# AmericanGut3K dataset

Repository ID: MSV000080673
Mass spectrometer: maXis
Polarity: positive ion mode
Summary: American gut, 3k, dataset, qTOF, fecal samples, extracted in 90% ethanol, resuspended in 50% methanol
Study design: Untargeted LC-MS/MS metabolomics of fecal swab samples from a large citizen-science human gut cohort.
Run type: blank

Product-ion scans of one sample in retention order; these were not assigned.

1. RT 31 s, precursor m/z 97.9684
77.9986/11 82.9982/11 87.0042/100 88.9499/3 89.0056/5 95.0131/12 96.0093/31 97.9696/25

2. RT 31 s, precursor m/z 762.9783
317.8769/7 394.9804/6 413.9807/9 415.9754/7 518.0076/7 520.0035/7 527.9094/6 535.9225/6 540.0062/20 590.6461/7 602.0146/45 622.0294/10 676.9739/9 677.9612/47 678.9641/11 695.9706/36 696.9813/6 719.9406/7 721.9509/87 722.9355/8 739.9667/100 740.9658/21

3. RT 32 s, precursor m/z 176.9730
74.9307/42 111.9703/33 113.9637/46 128.9477/100 130.9729/38 132.0057/60 133.9281/35 134.9843/56 141.9542/38 146.9597/63 158.9718/37 159.9518/50 161.9687/92

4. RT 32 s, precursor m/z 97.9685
74.9556/5 77.0008/10 77.9998/16 82.9966/4 86.0051/8 87.0039/100 87.0741/6 88.0019/5 90.9931/5 96.0089/40 97.9678/34

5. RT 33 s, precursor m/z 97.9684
77.9967/13 81.9980/4 82.9963/8 83.9967/7 87.0052/100 96.0097/41 97.9684/37

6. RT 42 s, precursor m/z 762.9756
331.9484/7 373.9664/7 393.9705/9 394.9819/7 395.9717/11 413.9733/6 457.9856/6 540.0049/26 602.0215/42 603.0414/7 655.9285/6 675.8915/7 677.9608/41 693.9638/7 695.9725/38 721.9524/58 722.4481/7 722.9689/7 737.9685/10 739.9640/100 740.4261/7 740.9646/15

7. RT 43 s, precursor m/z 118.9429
100.9455/100

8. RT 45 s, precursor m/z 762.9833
265.9525/7 269.9360/10 331.0304/6 373.9626/11 393.9890/8 467.9097/5 518.0038/6 538.0112/7 540.0060/17 602.0189/29 603.0251/6 677.9621/39 693.9744/13 695.9777/21 696.9741/7 721.9604/42 722.9548/6 723.9094/6 723.9573/5 737.9693/12 739.9635/100 740.9563/14

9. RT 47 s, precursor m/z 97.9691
77.9984/38 79.0193/6 82.9963/17 87.0039/100 90.9434/5 95.0126/9 96.0102/47 97.9664/30

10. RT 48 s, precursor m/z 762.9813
372.7137/12 393.9759/22 475.9929/14 477.9870/11 518.0062/22 540.0074/16 541.0106/18 582.0140/26 602.0245/80 612.7399/13 655.9319/14 675.9623/21 677.9568/55 695.8817/11 695.9692/50 696.9852/24 719.9687/12 721.9562/58 722.9550/17 739.9682/100 740.9741/44 762.9815/16

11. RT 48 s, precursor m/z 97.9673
74.9465/2 77.9993/28 86.0071/9 87.0042/100 88.0054/4 88.9510/3 94.9998/2 95.0141/4 96.0079/27 97.9705/13

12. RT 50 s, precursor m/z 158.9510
89.9651/5 97.0052/10 97.9686/59 100.9407/5 106.9919/50 113.9616/10 114.9681/10 116.9273/6 116.9763/21 117.9362/29 118.9359/5 124.9988/7 125.9631/7 126.0074/7 128.9500/100 129.9499/5 131.9464/9 134.9872/6 135.9459/50 141.9573/53 145.9383/8 146.9695/8

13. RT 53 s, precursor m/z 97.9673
74.9500/11 77.9982/65 87.0038/100 96.0095/11 97.9680/48

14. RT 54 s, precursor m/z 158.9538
83.9508/9 84.9601/8 95.9745/9 97.9697/100 105.9782/9 106.9918/53 113.9643/42 114.9717/35 116.9769/27 117.9370/36 118.9447/14 125.0004/17 128.0311/10 128.9496/68 129.9502/8 135.9459/65 136.9564/8 141.9587/74 145.9474/13 146.9623/34 153.9540/23 156.9432/8

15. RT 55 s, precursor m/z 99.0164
77.9982/27 82.9973/7 83.9958/6 84.9453/4 86.9277/4 87.0042/100 88.0221/5 90.9464/7 96.0090/20 96.9986/4

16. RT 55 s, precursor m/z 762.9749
265.9478/8 331.9627/13 393.9696/10 413.9762/9 455.9952/14 477.9875/13 520.0063/13 529.9100/8 540.0030/27 582.0300/8 602.0324/41 622.0278/15 677.9658/46 678.9677/16 695.9805/37 696.9815/10 719.9525/8 721.9550/89 722.9538/12 723.9277/12 739.9650/100 740.9645/9

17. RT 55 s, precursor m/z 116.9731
76.9315/66 77.0078/78 80.9454/44 93.0141/66 104.9389/54 107.9523/78 116.9698/100

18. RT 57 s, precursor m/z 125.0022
84.9591/100 90.9500/5 96.9879/7 99.9514/4 100.9450/5 101.9549/4 102.9466/7 102.9619/12 103.0088/8 105.9505/9 106.0051/6 109.9454/6 113.9676/9 114.9626/7

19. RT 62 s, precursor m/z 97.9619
77.9993/34 84.9493/4 87.0041/100 90.9451/6 92.9497/5 96.0091/11

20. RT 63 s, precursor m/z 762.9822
311.9459/8 331.9634/10 455.9940/9 465.9035/10 477.9910/16 502.0052/11 518.0014/13 540.0080/30 602.0198/41 603.0328/12 622.0295/9 675.9607/16 677.9645/43 678.9533/11 691.8802/8 695.9735/49 721.8975/9 721.9520/70 722.9465/11 739.9623/100 740.9632/11 741.9473/13

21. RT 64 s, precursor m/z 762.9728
164.9808/6 267.9393/8 311.9389/7 369.3840/7 393.9712/11 413.9769/7 455.9853/9 463.9166/8 520.0026/7 540.0060/15 602.0193/40 617.3096/6 676.9892/7 677.9677/49 695.9719/37 696.9852/8 721.9483/50 723.9653/6 739.9692/100 740.9673/11 741.0125/7 742.0175/7

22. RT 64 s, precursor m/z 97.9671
77.0058/5 77.9989/32 78.0823/4 83.1173/3 83.9976/4 87.0039/100 88.0047/4 90.9470/9 96.0098/36 97.9686/28

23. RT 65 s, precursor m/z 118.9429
75.9462/41 77.0041/63 89.9635/51 100.9272/47 106.0202/59 118.9466/100

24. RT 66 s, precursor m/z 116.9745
75.9365/50 76.9368/100 85.9444/48 87.0043/50 92.9484/52 94.9447/67 97.9675/50 105.9343/42 106.9908/54 110.9549/48 116.9762/90

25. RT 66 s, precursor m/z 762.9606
164.9834/10 309.9572/12 329.9586/12 353.9688/10 373.9668/11 455.9898/18 477.9906/14 540.0039/32 602.0256/42 622.0424/10 675.9750/12 677.9609/41 695.9273/11 695.9767/30 719.9583/9 721.9496/100 723.9493/10 737.9517/15 739.8911/11 739.9641/91 740.9738/24 741.9647/15

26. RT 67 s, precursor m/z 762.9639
246.9233/8 269.9387/8 290.0040/9 360.8700/9 393.9681/9 413.9769/8 455.9786/11 540.0054/19 544.0270/8 602.0174/40 622.0493/13 675.9621/14 676.9822/9 677.9644/100 695.9724/25 697.9830/11 721.9500/82 722.9729/9 723.9663/11 738.9599/9 739.9598/80 740.9470/11

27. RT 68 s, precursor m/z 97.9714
74.9420/6 77.9991/87 80.9694/5 82.9963/15 84.9501/8 86.0097/6 87.0043/100 87.9479/5 90.0073/8 95.0155/6 96.0103/55 97.9691/32

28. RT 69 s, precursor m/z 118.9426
74.9491/24 90.9432/36 94.9431/30 97.0108/30 118.9415/100

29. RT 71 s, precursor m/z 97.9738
77.9994/26 78.9947/11 87.0051/100 87.1037/6 88.0038/20 96.0115/21

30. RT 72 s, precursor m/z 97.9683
74.9472/4 77.9976/20 82.9962/5 86.0045/6 87.0041/100 87.0642/3 88.9345/5 96.0084/17 97.9676/26

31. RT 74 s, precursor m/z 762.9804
245.9518/4 269.9381/8 287.9480/5 395.9644/5 424.8817/6 455.9775/6 540.0063/8 570.6393/5 602.0244/21 603.0248/6 677.9644/33 678.9650/6 693.9594/8 695.9701/26 719.9550/9 721.9498/59 722.9583/10 737.9712/8 739.8922/6 739.9645/100 740.9589/22 741.9669/8

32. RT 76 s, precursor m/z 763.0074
164.9770/10 174.9763/11 405.8824/10 435.9860/13 455.9861/15 477.9922/14 518.0005/10 519.9963/23 540.0052/31 582.0244/12 602.0151/55 603.0225/13 675.9753/15 677.9650/67 695.9738/50 696.9616/11 719.9694/13 721.9522/78 722.9592/15 738.9832/14 739.9626/100 740.9608/20

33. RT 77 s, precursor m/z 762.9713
174.9795/8 229.9213/9 291.9408/12 371.9679/12 393.9748/16 413.9773/8 456.0026/9 457.9911/12 477.9881/9 499.9940/11 539.9955/30 541.0088/9 602.0213/35 603.0224/11 677.9619/68 678.9701/11 695.9680/23 719.9662/8 721.9525/90 722.9664/14 739.9667/100 740.9644/15

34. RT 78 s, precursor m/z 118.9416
74.9546/81 78.9848/100 85.9456/54 116.9737/49 118.9406/67

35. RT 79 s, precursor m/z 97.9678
74.9505/4 76.9991/5 77.9958/5 78.9832/4 81.9995/4 82.9975/6 87.0042/100 96.0089/18 97.9682/36

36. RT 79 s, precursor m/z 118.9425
78.9826/21 97.0180/25 115.9690/42 118.9424/100

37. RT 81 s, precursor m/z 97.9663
77.9983/33 86.0088/9 87.0044/100 88.0058/5 90.0090/9 90.1283/7 93.0012/5 96.0093/24 97.9682/43

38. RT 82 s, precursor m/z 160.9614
97.9688/85 98.9717/5 99.9468/8 113.9642/44 114.9701/15 115.9425/10 115.9771/21 116.9747/14 117.9832/7 118.9411/21 128.9411/5 130.0122/10 130.9431/5 131.9754/7 135.9424/7 137.9724/9 140.0381/7 141.9591/100

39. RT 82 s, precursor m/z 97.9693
77.9586/5 77.9981/13 87.0047/100 88.0026/7 90.9502/7 96.0084/19 97.9689/35

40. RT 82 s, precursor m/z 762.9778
164.9847/8 212.9163/7 247.9323/8 393.9680/9 395.9691/8 502.0009/8 540.0094/11 582.0127/11 582.0519/7 602.0235/44 622.0241/11 675.9680/10 677.9650/78 678.9581/8 695.9721/47 721.9514/61 722.9420/13 726.0912/8 738.8860/7 739.9699/100 740.9709/9 741.9537/8

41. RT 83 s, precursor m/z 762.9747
207.9352/12 227.9258/9 247.9321/9 248.9803/9 371.9638/9 375.9650/14 381.8864/9 393.9741/17 477.9809/10 502.0100/11 538.0154/12 540.0024/41 541.0125/8 574.9413/9 582.0243/9 602.0219/62 677.9641/61 678.9811/11 695.9742/37 721.9534/73 739.9612/100 740.9649/28

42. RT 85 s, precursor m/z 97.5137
77.9974/29 81.9975/8 84.9481/5 86.0065/12 87.0038/100 88.0099/10 88.9322/8 90.9459/15 95.0126/10 96.0098/17

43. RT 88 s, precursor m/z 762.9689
250.9132/6 290.0089/5 293.9650/7 331.9509/9 337.8859/5 352.9409/5 435.9864/6 455.9898/11 582.0090/7 602.0244/21 675.9663/11 677.9702/23 678.9729/6 695.9723/20 696.9752/9 721.9535/55 722.9518/9 723.9651/8 737.9880/11 739.9610/100 740.9717/19 741.9758/8

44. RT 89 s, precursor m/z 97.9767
77.9997/51 82.9980/18 84.9482/6 86.0060/18 87.0044/100 88.0054/11 95.0115/10 96.0104/18

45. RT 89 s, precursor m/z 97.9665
77.9989/41 81.9990/5 82.9958/4 86.0069/5 86.9034/5 87.0038/100 87.1001/6 90.9495/6 95.0105/13 96.0092/38 97.9686/29

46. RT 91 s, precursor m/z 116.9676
74.9405/66 90.9475/100 92.9399/80 94.9443/57 97.9672/66 112.9507/66

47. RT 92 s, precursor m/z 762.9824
226.9195/9 269.9337/12 373.9497/8 393.9688/12 395.9763/9 498.0053/8 500.6108/8 540.0080/22 540.9987/8 582.0106/8 584.0460/8 602.0173/52 603.0187/14 615.9517/10 677.9642/76 678.9626/12 693.9568/7 695.9715/49 721.9513/72 722.9586/10 739.9635/100 740.9564/32

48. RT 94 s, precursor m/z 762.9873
246.9201/8 287.9499/11 333.9355/8 393.9777/9 413.9752/6 427.4762/6 455.9765/7 465.9072/9 477.9928/11 519.9996/11 540.0073/8 602.0237/35 656.0073/7 677.9616/53 678.9710/10 695.9633/26 696.9717/9 721.9554/58 722.9559/9 737.9727/11 739.9656/100 740.9677/25

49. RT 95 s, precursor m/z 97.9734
74.9517/6 77.9998/5 87.0043/100 96.0100/10

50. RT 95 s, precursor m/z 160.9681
74.9551/18 95.9720/7 97.9683/100 111.9509/7 113.9475/8 113.9653/47 115.9785/6 116.9739/16 116.9944/9 117.9699/8 118.9427/30 126.9666/5 128.9374/10 129.9474/8 132.9561/8 136.9558/7 141.9571/61 142.9413/7 142.9656/9 149.9355/9 153.9547/6

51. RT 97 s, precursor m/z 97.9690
77.9972/24 82.9993/3 84.9481/4 86.0073/6 87.0038/100 90.0041/4 90.9876/6 91.9294/5 95.0131/8 96.0094/36 97.9686/23

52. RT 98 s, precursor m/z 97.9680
74.9536/2 77.9993/21 82.9956/11 87.0041/100 88.0035/4 95.0105/4 96.0101/19 97.9685/34

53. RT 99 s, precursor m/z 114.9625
85.9462/2 90.9473/100 92.9477/2 100.9441/22 100.9940/2 101.9434/2 108.9575/9 114.9661/6

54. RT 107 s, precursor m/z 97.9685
78.0003/38 78.9846/9 86.0068/7 87.0036/100 88.0053/18 96.0092/28 97.9681/16

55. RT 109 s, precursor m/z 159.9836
90.9467/7 97.9680/62 107.9940/4 112.9555/4 113.9657/27 114.9698/14 115.9772/9 115.9962/4 116.9681/4 117.9343/14 124.9750/6 128.9511/60 131.9745/4 132.9611/6 135.9451/37 136.9464/6 137.0285/5 141.9584/100 142.0611/4 142.9527/8 146.9622/5 153.9554/7

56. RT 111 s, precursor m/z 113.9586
82.0054/3 90.9475/100 91.9471/3 100.9435/65 108.9583/6 111.9631/3 112.0284/3

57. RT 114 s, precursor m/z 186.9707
89.9412/8 97.9693/14 114.9471/7 116.9500/8 117.9317/9 118.9404/17 124.9684/7 128.9523/19 129.9409/8 129.9694/11 136.9470/20 141.9569/11 142.9918/7 145.9290/45 145.9515/23 147.9632/7 162.9465/9 163.9393/100 164.9742/8 181.9546/43 181.9969/9 182.9838/12

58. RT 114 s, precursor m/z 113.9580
90.9465/100 91.0847/4 99.0059/4 100.9432/72 108.9553/11

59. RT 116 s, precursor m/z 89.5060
77.9985/32 82.9948/5 86.0066/8 87.0040/100 88.0058/2

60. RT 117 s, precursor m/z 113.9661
74.9417/1 82.8778/1 82.9422/1 90.9474/26 91.9478/2 92.9494/1 100.9436/24 101.9459/1 108.9577/3 113.9633/100

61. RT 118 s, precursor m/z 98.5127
77.0011/6 77.9992/25 84.9492/4 86.0047/9 87.0042/100 88.0038/3 89.9637/5 90.0053/7 90.9436/8 95.0104/5 95.8641/6 96.0103/17

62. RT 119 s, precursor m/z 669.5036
214.9281/8 246.9136/11 311.9471/16 313.9590/8 455.9898/11 484.1892/9 493.9775/11 529.7497/9 533.9268/9 540.0188/9 540.9896/10 541.7434/9 602.0256/12 611.6724/13 621.6781/8 622.0307/100 623.0284/25 632.8130/9 657.0803/8 658.4909/9 666.9930/8 667.5197/8

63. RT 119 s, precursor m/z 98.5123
77.0031/5 77.9988/49 82.9971/26 87.0039/100 87.0484/4 88.0042/5 90.9485/4 96.0086/51 97.0049/10
